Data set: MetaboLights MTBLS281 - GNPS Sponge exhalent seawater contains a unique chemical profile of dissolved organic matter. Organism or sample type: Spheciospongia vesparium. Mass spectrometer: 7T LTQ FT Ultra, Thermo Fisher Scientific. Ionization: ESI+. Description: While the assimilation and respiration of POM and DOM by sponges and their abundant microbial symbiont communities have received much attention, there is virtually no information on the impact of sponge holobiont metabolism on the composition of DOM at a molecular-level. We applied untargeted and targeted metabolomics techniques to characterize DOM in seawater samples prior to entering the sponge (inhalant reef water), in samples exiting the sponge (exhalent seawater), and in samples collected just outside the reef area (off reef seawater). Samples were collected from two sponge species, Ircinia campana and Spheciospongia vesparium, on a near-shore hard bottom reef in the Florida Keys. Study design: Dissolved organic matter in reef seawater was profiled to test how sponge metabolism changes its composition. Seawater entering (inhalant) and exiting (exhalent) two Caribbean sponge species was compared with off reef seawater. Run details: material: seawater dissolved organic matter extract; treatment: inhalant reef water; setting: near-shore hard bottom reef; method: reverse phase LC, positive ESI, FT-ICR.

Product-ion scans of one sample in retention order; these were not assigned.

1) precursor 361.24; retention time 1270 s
strong (>30%): 343.144
medium (5-30%): 241.179 265.117 283.202 301.330 315.179 316.074 317.306 325.180 329.174 342.212 344.213
weak (<5%): 217.178 233.079 287.108 289.180 297.304 298.151 299.258 303.250 305.077 319.123

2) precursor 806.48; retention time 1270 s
strong (>30%): 331.141 438.430 465.069 562.388 679.111 707.516 725.675 733.840 741.013 744.140 759.415 762.570 768.382 769.978 788.114 789.133
medium (5-30%): 413.123 422.038 576.367 699.896 724.594 744.892

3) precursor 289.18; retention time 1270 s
strong (>30%): 271.101
medium (5-30%): 202.989 243.161 247.016 261.191 272.020
weak (<5%): 171.198 174.997 191.125 205.077 209.103 215.095 218.978 220.995 227.084 228.849 231.261 233.139 245.185 246.226 253.080 259.168

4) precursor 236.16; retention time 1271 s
strong (>30%): 163.048 181.078 198.146 218.047
medium (5-30%): 80.914 99.950 107.010 111.045 113.970 125.040 128.039 135.013 180.128 219.053
weak (<5%): 94.861 97.015 108.950 121.055 123.004 139.140 142.144 208.025

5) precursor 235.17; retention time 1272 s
strong (>30%): 164.076 179.080 182.101 199.151 217.054
medium (5-30%): 81.048 94.979 96.053 97.039 98.041 106.874 108.038 122.006 175.109 189.018 191.019 193.123 218.162
weak (<5%): 161.076 192.094 203.052 207.166

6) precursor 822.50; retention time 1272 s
strong (>30%): 575.588 751.357 778.570 786.299 804.096 804.748
medium (5-30%): 325.927 393.287 426.460 434.305 489.120 526.389 568.252 611.228 677.164 741.000 743.389 757.218 764.251 768.036 785.474 807.503

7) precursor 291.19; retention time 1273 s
strong (>30%): 191.088 273.084
medium (5-30%): 161.067 216.990 227.197 230.290 231.168 233.090 235.098 245.109 246.047 247.121 249.109 255.114 259.147 263.059 270.310 274.098
weak (<5%): 127.106 220.101 220.886 261.245

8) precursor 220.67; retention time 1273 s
strong (>30%): 202.045 202.999
medium (5-30%): 145.064 145.983 160.981 162.101 163.026 164.159 164.939 174.072 175.043 176.054 177.013 178.077 178.989 179.943 191.188 192.042 193.085 204.179 205.016
weak (<5%): 150.121

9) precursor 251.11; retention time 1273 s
strong (>30%): 233.083
medium (5-30%): 149.035 171.123 191.009 195.105 203.095 205.004 207.090 209.101 215.227 223.101 232.133 236.149
weak (<5%): 154.986 165.042 177.217 179.113 182.104 185.183 192.974 206.006 234.107

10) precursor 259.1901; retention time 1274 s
strong (>30%): 242.073
medium (5-30%): 214.169 232.036 243.054
weak (<5%): 175.178 190.008 196.993 198.061 199.056 200.168 201.041 203.260 215.051 216.195 217.133 218.044 219.064 227.110 233.212 238.965 240.924 244.792

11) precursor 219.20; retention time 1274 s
strong (>30%): 88.891 144.928 163.092 201.046 203.145
medium (5-30%): 100.923 106.958 159.045 161.006 173.191 177.113 191.066 202.102
weak (<5%): 84.992 147.076 147.959 157.022 175.054 176.001 178.059 178.895 191.960

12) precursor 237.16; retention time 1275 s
strong (>30%): 164.084 182.107 199.174 219.059
medium (5-30%): 95.981 99.946 107.928 112.136 121.986 129.054 139.996 163.176 175.026 177.120 181.064 191.026 195.056 201.136 205.048 209.180 220.038
weak (<5%): 165.104

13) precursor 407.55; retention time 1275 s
strong (>30%): 389.086
medium (5-30%): 227.147 316.345 343.239 347.220 348.127 361.091 362.323 363.189 364.059 371.171 374.973 377.000 389.675 390.410
weak (<5%): 243.167 255.237 291.163 307.170 321.185 344.200 345.101

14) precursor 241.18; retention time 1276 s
strong (>30%): 223.079
medium (5-30%): 142.870 181.196 195.104 197.055 199.045 200.081 204.961 208.991 213.194 224.010
weak (<5%): 109.045 128.147 152.043 159.200 163.057 165.078 171.121 177.140 196.116 201.194 226.212

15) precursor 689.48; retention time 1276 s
strong (>30%): 627.119 629.260 671.192
medium (5-30%): 300.965 355.127 416.243 438.331 523.071 526.672 530.706 541.061 543.332 561.632 631.161 643.159 645.263 652.947 653.471 654.094 661.808 670.654 672.212

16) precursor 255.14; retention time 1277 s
strong (>30%): 227.110 237.093
medium (5-30%): 104.884 198.941 209.142
weak (<5%): 149.021 159.070 163.109 171.062 195.025 213.183 219.165 228.074 236.063

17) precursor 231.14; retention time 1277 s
strong (>30%): 132.980 171.038 175.044 213.075
medium (5-30%): 147.075 184.956 189.071 203.074
weak (<5%): 105.016 125.123 145.104 149.040 157.165 170.077 173.206 186.124 189.921 199.111 204.188 210.992 214.133 216.055

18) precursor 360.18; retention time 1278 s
strong (>30%): 227.087 312.141 342.124
medium (5-30%): 105.996 173.169 209.053 254.860 294.164 316.197 324.225 341.268 343.115
weak (<5%): 171.027 175.045 191.065 202.063 237.040 297.293 300.267 306.304 314.223 315.175

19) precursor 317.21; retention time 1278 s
strong (>30%): 299.098
medium (5-30%): 205.004 257.062 271.161 281.040 300.238
weak (<5%): 137.096 163.152 176.993 190.912 218.095 219.070 221.086 233.275 239.224 243.217 253.111 259.286 274.247 275.118 289.232 302.162

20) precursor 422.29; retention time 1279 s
strong (>30%): 387.119 404.226 405.110
medium (5-30%): 359.203 377.213 379.072 381.330 386.200 403.458
weak (<5%): 184.097 258.071 293.934 301.285 311.389 323.316 340.254 341.955 348.048 351.223 362.103 393.064 394.079

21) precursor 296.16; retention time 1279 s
strong (>30%): 278.110
medium (5-30%): 167.104 234.259 235.273 236.072 250.012 250.981 252.133 252.993 254.179 255.100 260.134 261.084 264.130 268.220 269.005 277.104 279.157 283.825
weak (<5%): 168.085 215.085 236.732

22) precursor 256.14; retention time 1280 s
strong (>30%): 227.162 228.107 238.091
medium (5-30%): 104.883 105.916 199.086 200.063 210.062 237.097
weak (<5%): 90.967 130.148 150.945 163.205 184.158 209.173 211.027 213.239 214.244 220.172 223.089 239.124 241.287

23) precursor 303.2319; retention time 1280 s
strong (>30%): 285.142
medium (5-30%): 175.124 193.197 201.097 203.168 215.143 229.112 243.180 247.139 257.277 259.144 267.121 275.065 286.133
weak (<5%): 149.132 187.006 205.170 221.120 231.068 239.244 258.292 261.218

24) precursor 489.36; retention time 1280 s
strong (>30%): 471.059
medium (5-30%): 305.229 429.206 435.301 442.869 444.218 453.172 468.802 472.239 480.074
weak (<5%): 245.235 306.984 338.189 345.195 365.200 425.462 427.184 441.369 443.483 445.245 448.044 452.360

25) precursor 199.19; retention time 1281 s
strong (>30%): 157.128 171.067 181.008
medium (5-30%): 68.961 70.984 81.072 83.949 93.925 96.959 98.015 107.091 108.108 111.107 112.017 114.938 129.072 139.101 142.952 152.981 154.948 164.156 182.072

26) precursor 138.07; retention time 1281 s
strong (>30%): 95.964
medium (5-30%): 94.908 109.945 119.933
weak (<5%): 55.974 94.073 107.088 110.845 120.953

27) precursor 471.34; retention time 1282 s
strong (>30%): 435.235 453.178
medium (5-30%): 261.144 343.154 407.451 425.172 427.219 430.100 441.232 454.422
weak (<5%): 201.216 326.124 373.225 385.179 397.350 411.166 415.317 426.106 428.232 436.017 443.447 452.352

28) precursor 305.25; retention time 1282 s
strong (>30%): 287.095
medium (5-30%): 191.144 217.118 221.076 231.052 243.171 245.033 249.125 259.118 263.130 269.180 275.162 288.241
weak (<5%): 184.945 207.200 227.097 241.015 247.070 260.274 261.138 262.232 277.111

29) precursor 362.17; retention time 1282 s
strong (>30%): 343.214 344.123
medium (5-30%): 206.182 209.118 211.183 227.066 229.111 232.125 273.097 288.141 296.189 299.302 301.342 303.199 313.286 314.295 316.250 317.263 319.120 325.099 345.126
weak (<5%): 334.289

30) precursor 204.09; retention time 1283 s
strong (>30%): 125.927 167.928 186.020
medium (5-30%): 138.073 162.040
weak (<5%): 83.973 111.138 121.088 123.979 134.023 144.156 148.057 149.052 158.062 159.190 163.102 171.989 175.098 176.105 183.193 187.056 189.146

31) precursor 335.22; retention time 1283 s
strong (>30%): 317.105
medium (5-30%): 273.268 275.183 289.169 290.142 299.126 318.081
weak (<5%): 195.054 215.130 233.178 247.194 261.183 263.253 271.131 277.232 281.185 291.218 293.021 303.294 307.190 316.254 320.993

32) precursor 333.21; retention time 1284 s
strong (>30%): 315.092
medium (5-30%): 245.136 269.224 273.167 287.100 288.197 289.191 297.168 305.207 316.265
weak (<5%): 109.144 159.150 205.004 207.162 215.225 237.159 247.102 259.108 261.243 271.205 291.182 301.221

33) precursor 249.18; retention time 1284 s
strong (>30%): 231.066
medium (5-30%): 179.054 189.149 190.031 193.047 203.156 204.001 205.187 206.970 213.162 221.191 232.005
weak (<5%): 147.020 159.200 163.083 169.084 171.131 175.055 177.181 178.103 181.073 222.192

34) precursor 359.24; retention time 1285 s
strong (>30%): 323.162 341.107 342.109
medium (5-30%): 235.173 245.153 261.049 295.151 297.003 299.090 312.171 313.162 314.245 315.142 316.268 327.209 331.225
weak (<5%): 231.140 275.051 278.240 302.195 330.284 339.054

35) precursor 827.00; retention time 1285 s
strong (>30%): 417.107 782.290 790.214 791.339 808.497 809.224
medium (5-30%): 414.285 430.282 437.419 443.363 458.336 526.323 528.889 575.926 578.167 606.960 722.286 739.117 743.362 780.063 783.338 809.774

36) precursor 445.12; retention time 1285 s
strong (>30%): 318.102 427.103
medium (5-30%): 300.110 317.396 385.345 399.259 400.232 401.217 409.234 426.308 428.171
weak (<5%): 193.919 275.061 281.175 354.901 363.343 365.132 382.164 383.267 398.304 413.249 415.426

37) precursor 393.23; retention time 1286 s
strong (>30%): 375.147
medium (5-30%): 150.019 265.281 335.271 347.150 348.021 349.171 357.173 365.250 376.092
weak (<5%): 149.005 249.309 251.127 305.103 307.188 311.184 319.014 323.254 331.291 361.368 363.133 374.419

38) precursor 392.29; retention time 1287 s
strong (>30%): 148.944 297.135 374.053
medium (5-30%): 149.937 168.075 261.261 262.090 280.019 315.030 327.888 329.335 332.090 333.141 334.283 346.173 347.174 356.159 357.144 360.210 362.297 374.998 378.106

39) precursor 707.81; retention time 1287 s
strong (>30%): 579.365 597.402 661.517 662.234 671.064 671.973 676.470 689.044 690.274
medium (5-30%): 358.081 517.470 548.314 558.466 562.351 591.864 608.350 643.363 645.329 646.097 647.901 659.253 663.251

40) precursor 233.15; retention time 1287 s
strong (>30%): 106.893 187.189 191.056 215.061
medium (5-30%): 89.015 145.062 147.107 165.174 171.192 173.080 174.114 175.023 177.065 188.148 189.061 190.036 191.917 202.042 203.083 205.072 212.080 216.064

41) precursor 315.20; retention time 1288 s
strong (>30%): 297.030
medium (5-30%): 225.092 241.043 251.159 253.001 256.306 259.161 269.207 270.187 273.180 279.210 287.124 298.126
weak (<5%): 186.996 189.122 205.024 207.095 212.167 243.119 257.108 265.081 282.903

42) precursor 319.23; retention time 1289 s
strong (>30%): 301.129
medium (5-30%): 245.152 255.182 257.234 272.992 275.184 283.081 287.050 291.193 302.159
weak (<5%): 213.212 215.227 216.971 223.264 225.173 229.235 237.229 241.180 259.127 263.034 271.158 292.334

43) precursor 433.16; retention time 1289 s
strong (>30%): 387.181 414.307 415.199
medium (5-30%): 137.074 229.070 269.196 270.316 287.246 288.251 303.188 369.201 372.243 375.218 379.223 386.368 388.272 389.355 397.161 416.281
weak (<5%): 199.060 273.280 305.310

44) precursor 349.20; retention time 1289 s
strong (>30%): 331.152
medium (5-30%): 267.213 285.063 289.155 303.195 313.155 321.221 330.243 332.072
weak (<5%): 215.266 221.011 223.217 225.099 249.057 259.174 279.240 287.080 288.121 304.159 305.150 306.372 317.193

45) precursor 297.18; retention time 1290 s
strong (>30%): 211.168 225.113 239.098 269.136 279.104
medium (5-30%): 137.078 183.176 185.002 195.091 196.998 199.010 209.027 223.268 227.243 237.109 241.041 251.076 253.027 255.178 261.118 280.222 280.944

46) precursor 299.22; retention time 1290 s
strong (>30%): 281.129
medium (5-30%): 199.223 225.049 238.953 243.057 253.113 254.224 255.136 257.185 263.203 271.217 281.981
weak (<5%): 145.125 175.082 201.215 209.195 211.114 221.036 237.022 240.166 241.150 284.200

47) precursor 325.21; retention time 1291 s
strong (>30%): 269.129 307.057
medium (5-30%): 212.194 265.269 268.227 279.160 280.025 289.070 304.157
weak (<5%): 160.965 177.169 195.065 197.225 198.048 211.049 213.038 233.216 266.159 282.959 295.310 297.333 310.327

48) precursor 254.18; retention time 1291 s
strong (>30%): 197.060 198.040
medium (5-30%): 236.077
weak (<5%): 140.825 141.937 180.135 190.141 208.139 210.057 212.077 218.067 218.999 220.212 222.244 226.075 237.136 237.971 239.113

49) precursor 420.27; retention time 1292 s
strong (>30%): 402.091
medium (5-30%): 198.152 238.125 239.224 260.076 261.127 271.307 276.262 297.167 315.156 326.294 342.143 346.277 347.395 360.304 366.947 373.969 375.258 384.197 403.004 405.926 411.702

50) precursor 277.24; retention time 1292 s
strong (>30%): 150.994 259.134
medium (5-30%): 88.940 132.950 171.013 189.098 191.068 203.115 207.198 217.017 220.957 231.159 235.122 241.111 248.996 260.139
weak (<5%): 176.974 218.149 218.926 232.237 245.195 262.094

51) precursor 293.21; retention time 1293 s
strong (>30%): 275.096
medium (5-30%): 219.083 220.108 233.073 237.110 247.161 249.189 257.102 261.225 265.113 276.032
weak (<5%): 148.132 179.083 191.185 215.118 217.015 231.215 235.096 243.264 248.113 251.142 274.265

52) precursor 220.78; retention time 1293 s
strong (>30%): 202.116 203.064
medium (5-30%): 161.144 161.882 163.184 165.055 174.139 175.023 176.098 177.067 178.102 179.065 193.039 204.199 204.992
weak (<5%): 120.911 136.933 149.095 158.188 159.203 160.020 188.124

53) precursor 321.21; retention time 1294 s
strong (>30%): 303.111
medium (5-30%): 195.174 261.070 263.272 275.100 277.202 279.288 280.096 285.130 289.185 293.162 304.251
weak (<5%): 133.082 167.143 177.110 193.097 221.177 229.162 235.143 247.209 257.046 259.149

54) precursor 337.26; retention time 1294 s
strong (>30%): 319.099
medium (5-30%): 291.138 293.226 301.201 305.155 309.138 320.227 323.128
weak (<5%): 149.095 181.141 193.107 209.111 251.124 252.284 253.086 259.252 263.068 273.292 283.299 294.769 299.165 307.262

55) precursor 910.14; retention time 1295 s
strong (>30%): 430.770 563.594 589.399 658.374 700.299 709.254 720.255 734.034 761.467 781.150 782.664 855.808 863.585 864.261 865.579 873.236 891.568 892.124
medium (5-30%): 554.539 575.111 746.360 891.033

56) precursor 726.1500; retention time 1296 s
strong (>30%): 707.515 708.226
medium (5-30%): 216.977 296.013 299.256 432.339 453.795 467.670 487.038 521.400 529.332 571.070 622.168 654.122 662.828 667.390 676.044 690.507 691.245 693.231 694.360 697.776

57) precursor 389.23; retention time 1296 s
strong (>30%): 345.263 353.271 371.182
medium (5-30%): 220.929 227.149 229.097 237.052 275.282 281.126 309.196 311.179 315.176 325.358 327.216 329.288 335.405 343.180 344.149 348.274 359.319 360.823 372.113

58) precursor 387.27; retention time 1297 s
strong (>30%): 369.177
medium (5-30%): 287.276 325.180 327.152 343.119 351.104 355.079 368.671 370.167
weak (<5%): 177.212 191.218 233.121 257.099 309.168 310.165 323.021 340.946 342.305 345.091 354.234 365.994 366.769

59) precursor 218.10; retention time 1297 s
strong (>30%): 168.008 176.871 186.004 199.979
medium (5-30%): 126.026 137.894 146.067 159.005 159.976 162.117 171.079 172.143 174.039 175.153 176.028 189.956 201.243 203.068
weak (<5%): 136.071 146.953 158.184 191.125

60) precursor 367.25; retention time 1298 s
strong (>30%): 349.124
medium (5-30%): 303.319 311.033 321.231 322.298 323.368 331.189 332.210 348.145 350.046
weak (<5%): 224.933 239.209 263.038 287.099 288.031 289.161 306.039 307.225 309.083 313.055 319.252 351.306

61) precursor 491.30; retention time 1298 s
strong (>30%): 455.145 473.086 474.217
medium (5-30%): 363.049 367.209 397.350 427.133 429.274 442.875 445.099 446.163 446.914 447.425
weak (<5%): 236.298 295.168 331.243 390.154 409.165 415.430 437.525 448.008 453.153

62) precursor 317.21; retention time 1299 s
strong (>30%): 299.113
medium (5-30%): 243.153 257.118 271.096 275.095 281.130 289.203
weak (<5%): 149.060 175.154 176.912 203.060 213.225 222.989 225.212 229.291 241.171 247.276 253.039 255.228 285.251 287.346 299.763

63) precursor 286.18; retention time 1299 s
strong (>30%): 183.983 268.087
medium (5-30%): 167.004 224.162 226.143 226.988 240.219 242.100 243.181 254.187 256.075 268.967 276.747
weak (<5%): 159.951 174.032 185.982 208.216 214.081 230.278 241.156 245.138 267.162
